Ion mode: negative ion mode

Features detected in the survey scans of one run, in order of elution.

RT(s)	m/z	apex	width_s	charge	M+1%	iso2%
204	1388.223	5.3e1	2	-	-	-
204	226.877	2.7e1	4	-	-	-
204	179.888	1.9e1	5	-	-	-
204	196.888	1.7e1	6	-	-	-
205	1396.077	5.1e1	3	-	-	-
205	465.058	4.6e1	4	-	-	-
205	345.909	4.1e1	3	-	-	-
205	372.049	3.0e1	4	-	-	-
205	195.885	2.2e1	3	-	-	-
205	210.904	1.4e1	4	-	-	-
205	115.921	1.0e1	5	-	-	-
205	597.935	5.7e1	3	-	-	-
205	921.071	4.4e1	3	-	-	-
205	464.048	3.6e1	4	-	-	-
205	152.896	3.4e1	6	-	-	-
206	517.979	5.5e1	3	-	-	-
206	453.051	4.8e1	3	-	-	-
206	420.018	3.2e1	5	-	-	-
206	247.844	3.1e1	4	-	-	-
206	489.025	2.8e1	5	-	-	-
206	306.978	1.8e1	3	-	-	-
207	452.053	6.7e1	3	-	-	-
207	208.043	3.3e1	4	-	-	-
208	372.044	3.0e1	6	-	-	-
209	116.927	2.5e1	5	-	-	-
210	551.180	2.2e1	5	-	-	-
210	174.882	6.1e0	6	-	-	-
210	463.045	4.3e1	3	-	-	-
210	102.950	2.3e1	8	-	-	-
210	482.060	1.5e1	3	-	-	-
211	1019.361	3.1e1	2	-	-	-
211	103.921	1.1e1	7	-	-	-
211	134.988	7.1e0	2	-	-	-
212	390.075	2.2e1	3	-	-	-
212	452.059	1.7e1	4	-	-	-
212	976.374	1.5e1	4	-	-	-
212	175.058	1.4e1	3	-	-	-
212	115.923	6.1e0	6	-	-	-
212	135.043	6.5e0	3	-	-	-
213	429.140	5.0e1	2	-	-	-
